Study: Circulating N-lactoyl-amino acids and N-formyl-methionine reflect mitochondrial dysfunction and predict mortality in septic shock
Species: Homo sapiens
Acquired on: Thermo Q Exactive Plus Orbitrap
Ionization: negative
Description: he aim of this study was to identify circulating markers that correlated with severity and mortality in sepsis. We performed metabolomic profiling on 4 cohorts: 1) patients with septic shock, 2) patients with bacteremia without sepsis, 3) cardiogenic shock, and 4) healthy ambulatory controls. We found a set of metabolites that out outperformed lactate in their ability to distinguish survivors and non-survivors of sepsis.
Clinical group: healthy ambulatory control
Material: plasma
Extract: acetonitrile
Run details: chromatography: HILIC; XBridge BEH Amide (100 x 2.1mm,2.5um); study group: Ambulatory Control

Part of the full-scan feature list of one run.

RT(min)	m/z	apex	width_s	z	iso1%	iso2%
4.83	122.025	7.8e4	32	-	-	-
4.83	299.968	6.6e4	14	-	-	-
4.83	544.113	6.5e4	4	-	-	-
4.83	171.066	6.1e4	15	-	-	-
4.83	373.044	5.1e4	13	-	-	-
4.83	332.079	4.6e4	5	-	-	-
4.85	534.050	6.0e5	4	-	-	-
4.85	182.025	5.7e5	13	-	-	-
4.85	339.092	4.8e5	8	1	6	-
4.85	134.028	4.3e5	6	-	-	-
4.85	182.061	1.4e5	12	-	-	-
4.85	194.906	1.4e5	15	-	-	-
4.85	333.057	1.2e5	6	-	-	-
4.85	109.041	1.0e5	52	-	-	-
4.85	410.147	6.6e4	6	-	-	-
4.85	123.902	5.8e4	49	-	-	-
4.85	171.139	5.4e4	30	-	-	-
4.85	110.036	5.4e4	44	-	-	-
4.85	261.055	4.3e4	5	-	-	-
4.85	205.052	3.6e4	11	-	-	-
4.87	103.040	6.4e5	9	-	-	-
4.87	198.075	5.3e5	7	-	-	-
4.87	476.025	4.4e5	8	-	-	-
4.87	296.135	3.0e5	6	-	-	-
4.87	144.067	2.2e5	15	-	-	-
4.87	345.002	1.3e5	5	-	-	-
4.87	623.021	1.2e5	7	-	-	-
4.87	492.000	1.1e5	4	-	-	-
4.87	379.069	7.3e4	11	-	-	-
4.87	136.007	5.5e4	6	-	-	-
4.87	218.103	5.3e4	6	-	-	-
4.87	361.007	5.1e4	11	-	-	-
4.87	147.043	4.1e4	6	-	-	-
4.87	150.056	4.0e4	11	-	-	-
4.89	307.047	8.6e5	7	1	7	-
4.89	499.052	5.2e5	6	-	-	-
4.89	418.001	5.1e5	7	-	-	-
4.89	227.961	4.6e5	6	-	-	-
4.89	124.002	4.6e5	4	-	-	-
4.89	134.895	4.0e5	9	-	-	-
4.89	543.015	3.8e5	6	-	-	-
4.89	257.078	2.6e5	6	-	-	-
4.89	156.053	2.5e5	20	-	-	-
4.89	129.032	2.4e5	5	-	-	-
4.89	564.997	2.0e5	6	-	-	-
4.89	93.010	1.5e5	77	-	-	-
4.89	189.040	1.5e5	7	-	-	-
4.89	396.019	1.5e5	5	-	-	-
4.89	334.095	1.4e5	7	-	-	-
4.89	104.036	1.3e5	5	-	-	-
4.89	124.053	1.3e5	4	-	-	-
4.89	601.040	9.4e4	6	-	-	-
4.89	523.029	9.2e4	5	-	-	-
4.89	419.996	8.8e4	5	-	-	-
4.89	84.046	8.7e4	8	-	-	-
4.89	345.097	8.2e4	5	-	-	-
4.89	579.058	7.7e4	5	-	-	-
4.89	343.995	7.6e4	16	-	-	-
4.89	557.076	7.3e4	5	-	-	-
4.89	200.986	6.9e4	13	-	-	-
4.89	365.090	5.8e4	7	-	-	-
4.89	351.074	5.1e4	8	-	-	-
4.89	98.949	4.8e4	14	-	-	-
4.89	132.868	4.1e4	7	-	-	-
4.89	187.097	4.1e4	5	-	-	-
4.89	213.078	3.3e4	38	-	-	-
4.91	521.033	6.0e5	6	-	-	-
4.91	286.978	3.2e5	7	-	-	-
4.91	275.032	2.1e5	7	-	-	-
4.91	646.048	2.0e5	5	-	-	-
4.91	174.077	1.4e5	8	-	-	-
4.91	285.095	1.4e5	7	-	-	-
4.91	92.026	1.1e5	18	-	-	-
4.91	668.031	1.1e5	5	-	-	-
4.91	150.017	1.1e5	6	-	-	-
4.91	175.018	1.1e5	9	-	-	-
4.91	337.095	1.1e5	7	-	-	-
4.91	176.002	9.3e4	6	-	-	-
4.91	278.981	8.2e4	15	-	-	-
4.91	558.989	7.9e4	5	-	-	-
4.91	433.974	7.0e4	5	-	-	-
4.93	158.046	2.3e5	16	-	-	-
4.93	185.057	1.9e5	7	-	-	-
4.93	164.000	1.7e5	9	-	-	-
4.93	88.041	1.7e5	7	-	-	-
4.93	357.111	1.4e5	5	-	-	-
4.93	136.892	1.2e5	9	-	-	-
4.93	417.155	1.1e5	5	-	-	-
4.93	316.045	5.7e4	9	-	-	-
4.93	156.001	5.0e4	48	-	-	-
4.93	135.895	4.5e4	7	-	-	-
4.93	114.936	4.1e4	16	-	-	-
4.93	207.990	3.8e4	6	-	-	-
4.95	255.088	5.2e5	9	1	16	-
4.95	181.966	2.3e5	7	-	-	-
4.95	298.160	1.9e5	13	-	-	-
4.95	112.040	1.4e5	23	-	-	-
4.95	192.029	1.3e5	13	-	-	-
4.95	334.082	9.6e4	7	-	-	-
4.95	353.007	9.2e4	8	-	-	-
